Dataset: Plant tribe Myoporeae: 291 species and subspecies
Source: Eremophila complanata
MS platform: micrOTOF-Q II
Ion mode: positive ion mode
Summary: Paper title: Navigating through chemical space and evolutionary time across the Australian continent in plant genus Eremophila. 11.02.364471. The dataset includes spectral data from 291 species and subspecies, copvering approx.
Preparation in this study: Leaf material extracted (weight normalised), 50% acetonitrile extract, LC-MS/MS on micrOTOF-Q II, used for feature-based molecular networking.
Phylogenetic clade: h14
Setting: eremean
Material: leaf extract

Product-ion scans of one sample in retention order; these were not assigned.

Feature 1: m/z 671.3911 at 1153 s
[193.0842,8%],[221.0772,7%],[233.1495,6%],[245.1246,7%],[259.1457,5%],[285.1763,17%],[287.1994,6%],[303.1985,5%],[315.1973,100%],[316.2003,28%],[321.2112,8%],[322.2040,9%],[332.2010,7%],[333.2073,12%],[521.2192,6%],[521.2803,6%],[609.3998,7%],[617.3834,15%],[618.3904,6%],[653.3924,17%],[654.3921,5%],[671.3812,6%]

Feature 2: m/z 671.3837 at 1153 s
[111.1152,6%],[192.0674,5%],[193.0822,6%],[201.0682,5%],[217.0833,6%],[221.0798,16%],[245.1145,6%],[259.1313,6%],[259.1768,5%],[285.1894,13%],[303.1983,7%],[313.1789,5%],[315.1938,100%],[316.1951,14%],[321.2146,8%],[333.2060,7%],[334.2047,6%],[541.3279,5%],[591.4182,7%],[592.4526,5%],[609.4117,11%],[609.5124,7%],[610.4091,5%],[613.5934,5%],[617.3670,14%],[618.3739,10%],[619.3629,10%],[635.3932,8%],[637.4099,5%],[651.3932,7%],[653.3871,5%],[654.4605,6%],[655.4052,6%]

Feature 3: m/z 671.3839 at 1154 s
[111.1131,8%],[217.0860,6%],[221.0818,10%],[247.1499,6%],[259.1314,9%],[259.2015,7%],[273.1820,7%],[285.1897,24%],[286.1968,7%],[303.1950,12%],[303.2484,7%],[315.1960,100%],[316.2014,28%],[317.1942,11%],[321.2048,7%],[333.2084,8%],[355.1565,5%],[382.2495,7%],[481.3197,5%],[521.3325,7%],[542.5018,7%],[591.3961,6%],[599.3460,7%],[609.4165,10%],[617.3894,16%],[618.4098,7%],[619.3489,7%],[635.4000,10%],[636.3978,7%],[637.3641,8%],[653.4064,7%],[655.4020,5%]

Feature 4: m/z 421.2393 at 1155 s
[71.0498,9%],[89.0583,13%],[177.0589,4%],[189.0594,8%],[203.0698,24%],[204.0739,12%],[205.0785,7%],[207.0660,11%],[217.0862,9%],[219.0630,4%],[221.0819,100%],[222.0901,14%],[231.1004,6%],[235.0968,8%],[245.1639,8%],[246.1492,4%],[259.1386,9%],[259.2053,6%],[260.2099,4%],[277.1359,5%],[287.2068,6%],[297.1890,5%],[315.1933,47%],[315.2830,5%],[315.3528,5%],[316.1958,10%],[318.2378,5%],[333.2020,16%],[334.2071,5%],[382.9412,5%]

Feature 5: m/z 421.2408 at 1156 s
[71.0492,10%],[89.0577,4%],[144.0476,3%],[177.0869,3%],[191.0710,4%],[203.0700,45%],[204.0703,3%],[205.0786,7%],[207.0619,14%],[217.0852,6%],[221.0796,100%],[222.0834,12%],[227.1374,4%],[230.9795,3%],[231.0995,5%],[231.1462,3%],[235.1013,4%],[245.1239,8%],[245.1920,4%],[246.1546,4%],[259.1299,14%],[260.1341,3%],[263.1607,3%],[273.1778,6%],[287.1970,6%],[288.2054,4%],[297.1767,5%],[315.1960,65%],[316.1980,19%],[333.2058,27%],[334.2136,6%],[376.7818,4%],[416.0398,3%]

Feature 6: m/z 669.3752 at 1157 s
[221.0827,6%],[303.2021,5%],[315.1978,14%],[316.1947,7%],[333.1964,7%],[353.0956,7%],[391.1235,9%],[391.4099,5%],[392.1356,5%],[393.1425,5%],[395.1486,5%],[437.1799,6%],[463.2241,5%],[464.2736,5%],[481.2254,22%],[482.2340,6%],[486.3352,5%],[503.2414,20%],[505.2566,12%],[506.2657,7%],[510.4168,5%],[521.2532,100%],[522.2529,26%],[523.2683,31%],[524.2694,10%],[577.3067,9%],[615.3807,10%],[617.3676,6%],[633.3743,54%],[634.3816,36%],[634.4772,5%],[635.3787,10%],[651.3958,20%],[652.3691,5%],[652.4227,9%],[652.4841,10%]

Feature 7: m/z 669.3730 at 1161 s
[123.1166,5%],[259.1292,3%],[315.1916,13%],[353.0953,8%],[354.1179,3%],[379.1142,5%],[391.1123,13%],[392.1540,4%],[393.1288,7%],[437.1984,4%],[455.2052,5%],[463.2155,5%],[481.2164,17%],[482.2226,4%],[503.2419,17%],[504.2424,7%],[505.2540,19%],[506.2641,5%],[507.2508,5%],[508.2433,4%],[521.2527,100%],[522.2582,35%],[522.4022,3%],[523.2617,37%],[524.2703,10%],[525.2795,3%],[535.2590,4%],[535.3588,3%],[559.3045,3%],[615.3529,6%],[616.3610,7%],[633.3768,32%],[634.3779,16%],[635.4048,4%],[651.3886,13%],[652.3857,6%]

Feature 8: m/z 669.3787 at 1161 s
[109.1073,4%],[179.1792,7%],[315.2118,8%],[316.2078,7%],[325.0713,7%],[377.0941,4%],[379.1355,3%],[391.1310,6%],[436.1484,4%],[463.2032,6%],[464.2549,5%],[481.2215,24%],[481.3189,5%],[482.2399,5%],[483.2543,4%],[503.2347,30%],[504.2380,10%],[505.2449,19%],[506.2634,7%],[507.2413,5%],[521.2538,100%],[522.2567,41%],[522.4650,4%],[523.2692,43%],[524.2552,11%],[535.2859,4%],[615.3773,7%],[616.3591,5%],[616.4095,4%],[633.3785,38%],[633.4544,17%],[634.3878,17%],[635.3892,10%],[651.4026,14%],[651.5328,3%],[652.4142,9%]

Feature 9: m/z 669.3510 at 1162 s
[299.2028,7%],[315.1944,6%],[325.0716,5%],[353.1013,13%],[377.0912,7%],[391.1217,13%],[391.1762,6%],[455.2030,4%],[456.2453,4%],[467.2057,5%],[481.2179,21%],[481.3297,6%],[482.2257,9%],[482.2809,7%],[483.3580,5%],[503.2493,23%],[504.2405,10%],[505.2563,26%],[506.2623,5%],[507.2417,7%],[521.2538,100%],[521.4161,4%],[522.2594,35%],[523.2652,38%],[524.2814,13%],[535.2672,5%],[551.2757,4%],[577.3094,7%],[593.3336,5%],[615.3540,7%],[616.3799,9%],[633.3915,41%],[634.3926,30%],[651.3846,22%],[652.3930,11%],[653.4215,7%]

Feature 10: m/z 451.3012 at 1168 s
[69.0363,9%],[95.0831,8%],[99.0427,6%],[109.1013,12%],[133.0636,9%],[202.1912,7%],[243.1847,22%],[249.1671,5%],[257.1831,9%],[267.2181,17%],[293.1906,28%],[294.2105,6%],[305.1838,6%],[323.2012,66%],[324.2085,10%],[325.2015,5%],[335.3760,5%],[375.2850,7%],[403.2970,36%],[404.2905,11%],[404.3355,11%],[405.3038,8%],[415.2957,5%],[421.3082,100%],[422.3158,35%],[422.3694,15%],[423.3124,9%],[433.3065,41%],[433.4783,5%],[434.3112,13%]

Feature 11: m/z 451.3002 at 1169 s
[95.0845,5%],[99.0428,5%],[109.1000,15%],[129.0572,14%],[137.0952,13%],[147.0629,4%],[189.1198,6%],[217.1686,5%],[243.1725,29%],[244.1840,6%],[257.2172,4%],[261.1627,5%],[267.2130,14%],[268.2140,9%],[283.2291,5%],[293.1940,22%],[294.1964,7%],[305.1937,5%],[319.2278,4%],[323.2009,56%],[324.2089,17%],[375.3081,6%],[377.2571,7%],[385.2822,6%],[403.2939,46%],[403.3981,6%],[404.3028,12%],[415.2941,9%],[415.3641,5%],[416.3142,4%],[421.3106,100%],[422.3131,27%],[423.3156,11%],[433.3062,30%],[434.3160,7%],[434.3756,10%]

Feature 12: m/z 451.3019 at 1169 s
[69.0342,7%],[81.0777,6%],[87.0452,5%],[99.0422,5%],[109.1004,9%],[129.0538,11%],[137.1037,10%],[161.1299,5%],[189.1299,7%],[243.1737,21%],[244.1782,9%],[245.1848,6%],[257.1925,6%],[267.2066,17%],[293.1891,36%],[294.1909,12%],[294.2363,6%],[303.2292,6%],[315.2126,5%],[323.2036,63%],[324.1996,17%],[349.0457,5%],[375.3021,6%],[403.2999,65%],[404.3021,19%],[405.3171,8%],[406.3123,6%],[415.2964,15%],[416.3257,6%],[421.3025,100%],[421.4604,6%],[422.3103,36%],[422.3776,12%],[423.3116,8%],[433.3218,24%],[434.3090,6%]

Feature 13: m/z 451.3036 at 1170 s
[69.0315,7%],[81.0652,8%],[85.1042,6%],[99.0470,7%],[109.0649,6%],[109.1003,16%],[129.0570,7%],[138.1041,5%],[189.1278,7%],[243.1681,38%],[244.1765,6%],[257.1839,6%],[257.2502,5%],[267.2015,21%],[293.1919,34%],[294.1895,8%],[294.2397,6%],[295.1938,7%],[323.2042,55%],[324.2223,12%],[324.8039,6%],[375.2631,6%],[375.3208,7%],[385.2870,11%],[386.3074,5%],[402.2858,5%],[403.2980,47%],[404.1273,5%],[404.3015,8%],[405.3237,7%],[415.2971,8%],[421.3108,100%],[422.3109,33%],[433.3092,23%],[434.3039,6%],[439.8819,5%]

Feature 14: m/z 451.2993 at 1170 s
[69.0340,8%],[95.0916,5%],[97.0983,10%],[105.0698,7%],[109.1010,15%],[129.0492,8%],[133.0610,6%],[137.0924,8%],[147.0599,7%],[165.0809,9%],[189.1285,7%],[211.0023,5%],[243.1722,23%],[244.1700,9%],[257.1888,7%],[264.1907,6%],[267.2097,18%],[293.1887,23%],[305.1779,5%],[321.2238,6%],[323.2017,78%],[324.2065,23%],[368.3460,6%],[375.3441,6%],[385.2889,14%],[402.2895,10%],[403.3038,65%],[404.3114,18%],[405.3120,11%],[415.3099,11%],[421.3070,100%],[422.3158,45%],[423.3239,8%],[433.3058,37%],[434.3046,15%],[451.2994,6%]

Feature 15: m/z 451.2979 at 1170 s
[109.1009,17%],[111.0424,6%],[129.0579,9%],[137.0934,8%],[147.0594,10%],[175.1111,5%],[222.0768,5%],[243.1742,21%],[257.1883,10%],[258.2104,7%],[267.2056,22%],[293.1879,19%],[294.1880,8%],[323.1979,71%],[324.2014,27%],[375.3016,6%],[385.2792,6%],[386.3370,5%],[403.3012,65%],[404.3062,20%],[405.3058,13%],[415.3011,13%],[416.3637,8%],[421.3067,100%],[422.3140,36%],[424.3261,5%],[433.3127,24%],[434.3103,8%]

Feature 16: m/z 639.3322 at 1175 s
[243.1610,6%],[271.1381,9%],[289.1479,34%],[290.1445,5%],[315.2010,9%],[603.3280,100%],[604.3337,40%],[604.4851,6%],[605.3358,20%],[605.4470,6%]

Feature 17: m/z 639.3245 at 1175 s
[169.0641,5%],[271.1257,10%],[289.1425,31%],[290.1479,9%],[315.1985,13%],[347.0875,6%],[603.3299,100%],[604.3399,37%],[604.6276,6%],[605.3356,10%],[621.3522,7%]

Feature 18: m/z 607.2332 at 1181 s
[97.0777,46%],[122.0696,31%],[315.2150,37%],[547.2488,100%],[548.2096,56%],[579.4310,35%]

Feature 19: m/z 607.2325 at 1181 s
[127.0911,25%],[199.1265,24%],[547.2473,100%],[548.2327,36%],[548.3188,34%],[579.2457,29%]

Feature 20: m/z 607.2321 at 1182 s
[547.2311,100%],[548.2102,23%],[548.2709,15%],[549.2480,20%]

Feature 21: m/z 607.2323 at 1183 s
[313.1393,17%],[439.2231,13%],[547.2365,100%],[548.2434,32%],[573.3248,15%],[579.2465,15%],[589.2272,14%]

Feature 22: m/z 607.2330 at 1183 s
[137.1289,14%],[443.2555,16%],[547.2325,100%],[548.2356,23%],[549.2327,28%],[579.2552,24%]

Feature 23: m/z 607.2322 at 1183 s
[547.2352,100%],[548.2264,22%],[579.2718,11%],[589.2353,13%]

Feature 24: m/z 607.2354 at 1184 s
[221.0735,17%],[547.2324,100%],[548.2269,27%],[548.3522,14%],[580.2794,13%]

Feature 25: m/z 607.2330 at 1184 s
[221.1080,14%],[259.1638,15%],[381.2625,16%],[547.2393,100%],[548.2349,24%],[579.2543,15%],[591.5031,15%]

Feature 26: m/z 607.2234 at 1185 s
[419.7747,21%],[435.2267,26%],[547.2239,100%],[548.2374,34%],[580.3156,21%],[589.3757,20%]

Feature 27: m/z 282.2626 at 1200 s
[67.0542,24%],[69.0695,71%],[70.0770,8%],[71.0492,5%],[71.0852,28%],[72.0812,13%],[79.0539,7%],[81.0696,30%],[83.0493,6%],[83.0846,100%],[84.0886,9%],[85.1002,14%],[86.0597,11%],[86.0977,10%],[93.0700,17%],[95.0850,20%],[97.0656,34%],[97.1016,73%],[100.0756,33%],[107.0866,19%],[109.0996,9%],[111.0797,13%],[111.1168,17%],[114.0901,17%],[114.1301,7%],[121.1017,19%],[128.1070,12%],[135.1172,21%],[139.1134,5%],[142.1236,7%],[149.1338,8%],[153.1286,6%],[163.1456,9%],[191.1754,5%],[198.2255,6%],[240.2673,5%]

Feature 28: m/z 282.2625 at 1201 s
[67.0547,15%],[69.0700,84%],[70.0749,7%],[71.0849,36%],[72.0442,10%],[72.0811,10%],[79.0534,13%],[81.0701,26%],[83.0465,6%],[83.0863,100%],[84.0907,10%],[85.1000,14%],[86.0595,22%],[86.0939,7%],[93.0715,16%],[95.0862,23%],[97.0654,26%],[97.1020,72%],[98.1045,7%],[100.0769,17%],[107.0864,16%],[109.1059,11%],[111.0816,19%],[111.1145,13%],[114.0914,16%],[121.1010,10%],[125.1016,8%],[128.1095,10%],[135.1190,16%],[139.1131,8%],[142.1237,12%],[149.1361,12%],[167.1404,7%],[191.1803,7%],[240.2773,8%],[247.2405,6%]

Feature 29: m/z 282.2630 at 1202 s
[67.0547,23%],[69.0704,99%],[71.0857,31%],[72.0823,9%],[79.0548,12%],[81.0697,39%],[83.0501,9%],[83.0853,100%],[84.0868,5%],[85.1024,15%],[86.0598,25%],[86.0941,7%],[93.0698,25%],[95.0843,45%],[97.0672,20%],[97.1018,71%],[98.1038,7%],[100.0747,42%],[107.0864,19%],[109.1024,24%],[111.0812,25%],[111.1182,18%],[114.0933,25%],[121.1013,24%],[123.1194,8%],[125.0976,15%],[125.1268,5%],[128.1071,8%],[135.1152,16%],[139.1120,7%],[140.1160,5%],[142.1222,9%],[149.1322,11%],[177.1640,5%],[240.2609,6%],[265.2578,7%]

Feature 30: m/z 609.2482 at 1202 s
[282.2929,100%],[572.3503,45%],[591.2660,83%],[592.2690,45%],[607.3602,52%]

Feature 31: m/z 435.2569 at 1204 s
[85.0652,32%],[103.0759,12%],[181.0495,6%],[191.0699,6%],[203.0709,22%],[205.0732,6%],[207.0636,12%],[217.0789,6%],[221.0793,100%],[222.0887,11%],[235.1017,7%],[245.1578,6%],[259.1259,8%],[260.1400,8%],[315.1966,52%],[316.2072,14%],[321.3087,5%],[333.2093,32%],[334.2169,7%]

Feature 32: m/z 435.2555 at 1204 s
[85.0638,45%],[86.0742,5%],[103.0725,13%],[163.0378,6%],[181.0504,9%],[203.0706,32%],[207.0710,13%],[217.0815,8%],[218.0833,4%],[221.0799,100%],[222.0802,15%],[231.0672,4%],[231.1033,4%],[231.1404,6%],[231.1866,4%],[232.1068,4%],[235.0960,13%],[237.0046,4%],[259.1422,7%],[277.1325,4%],[287.2018,5%],[287.2767,4%],[315.1911,55%],[316.2057,13%],[333.2047,38%],[418.2667,4%]

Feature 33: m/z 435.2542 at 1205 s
[69.0729,3%],[85.0657,47%],[103.0755,14%],[163.0456,7%],[177.0928,5%],[181.0515,7%],[189.0593,4%],[192.0719,7%],[203.0714,40%],[204.0859,4%],[205.0887,6%],[205.1357,4%],[207.0601,11%],[217.0998,3%],[221.0812,100%],[222.0848,13%],[231.1014,7%],[231.1519,5%],[232.0928,4%],[235.1000,10%],[236.1006,3%],[242.1670,4%],[245.1143,4%],[245.1508,6%],[249.1241,4%],[259.1282,10%],[259.1645,12%],[273.1850,9%],[315.1985,75%],[316.1951,14%],[317.1884,3%],[333.2049,25%],[334.2082,11%],[340.3771,3%],[417.2643,4%],[418.2937,3%]

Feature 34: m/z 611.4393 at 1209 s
[93.0705,5%],[121.1025,6%],[131.0813,5%],[147.1136,6%],[164.1575,5%],[257.1762,5%],[259.1986,10%],[333.2474,5%],[337.2745,6%],[369.2978,5%],[519.3918,6%],[550.2065,7%],[551.3035,9%],[592.2653,15%],[609.2692,100%],[609.5377,5%]

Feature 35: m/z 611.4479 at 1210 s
[109.1010,19%],[135.1246,10%],[163.1565,14%],[167.1345,10%],[199.1443,12%],[259.1961,37%],[261.2215,17%],[315.2337,10%],[331.2024,10%],[333.2404,23%],[335.2588,22%],[336.2576,13%],[519.4693,10%],[592.2944,14%],[593.4672,16%],[595.3165,10%],[609.2646,100%]

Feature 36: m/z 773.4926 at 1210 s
[133.1007,4%],[205.1814,4%],[213.1939,5%],[217.1892,4%],[241.1969,11%],[259.2021,33%],[260.2151,5%],[261.2181,6%],[333.2479,9%],[333.3177,5%],[334.2390,4%],[335.2564,31%],[336.2713,6%],[478.3092,3%],[541.3799,4%],[593.4365,5%],[594.4990,4%],[611.4620,100%],[612.4774,40%],[613.4689,8%],[635.4974,5%],[719.4781,7%],[719.7549,4%],[755.4780,5%]

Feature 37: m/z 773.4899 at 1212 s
[95.0852,4%],[109.0999,5%],[121.1018,3%],[135.1192,4%],[147.1170,4%],[149.1379,3%],[159.1172,3%],[171.1121,3%],[213.1707,3%],[241.2106,8%],[259.2073,28%],[261.2183,4%],[333.2376,27%],[334.2418,7%],[335.2574,36%],[336.2616,11%],[351.2386,3%],[476.3380,3%],[519.4201,4%],[583.4222,4%],[593.4570,9%],[611.4619,100%],[612.4700,36%],[613.4677,8%],[701.4832,4%],[701.5521,3%],[737.4764,7%],[755.4848,8%]

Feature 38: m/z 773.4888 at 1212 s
[121.1017,4%],[135.1178,3%],[161.1254,3%],[175.1532,3%],[241.1923,8%],[259.2038,24%],[260.2012,8%],[261.2205,3%],[261.2668,4%],[332.2515,4%],[333.2388,13%],[333.3369,3%],[334.2319,3%],[335.2581,30%],[336.2671,7%],[421.2520,3%],[555.3890,3%],[593.4647,5%],[594.4326,6%],[607.5602,3%],[611.4606,100%],[612.4628,25%],[613.4712,10%],[635.4864,4%],[689.5094,3%],[719.4609,7%],[732.0632,4%],[755.4976,5%]

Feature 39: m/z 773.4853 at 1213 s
[121.1003,4%],[144.0946,3%],[147.1292,3%],[149.1367,3%],[161.1289,6%],[241.1868,5%],[259.2073,26%],[261.2185,3%],[301.2123,3%],[315.2636,3%],[333.2379,14%],[334.2532,3%],[335.2554,34%],[336.2539,7%],[336.2933,7%],[373.3788,4%],[385.2050,3%],[444.2936,4%],[501.3432,5%],[593.4567,5%],[609.4349,4%],[611.4622,100%],[612.4900,35%],[613.4702,11%],[623.4490,3%],[629.4558,4%],[702.4521,3%],[705.5589,3%],[713.3658,3%],[719.4832,5%],[738.5010,5%],[755.5092,6%],[756.5134,3%]

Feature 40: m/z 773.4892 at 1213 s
[123.1208,3%],[135.1179,3%],[137.1280,3%],[149.1295,3%],[165.1302,3%],[175.1505,5%],[181.1102,3%],[199.1055,3%],[241.1978,6%],[256.1975,3%],[257.1807,9%],[259.2050,24%],[260.2148,9%],[261.2192,6%],[315.2413,4%],[333.2393,21%],[334.2554,4%],[335.2595,32%],[336.2680,11%],[393.2397,5%],[398.2424,3%],[441.2775,3%],[489.3674,4%],[593.4469,6%],[611.4639,100%],[611.8010,3%],[612.4705,54%],[612.7072,3%],[613.4579,11%],[636.5519,3%],[701.4733,4%],[737.4655,4%],[737.5084,4%],[738.4963,4%],[755.5343,9%],[758.5287,3%]
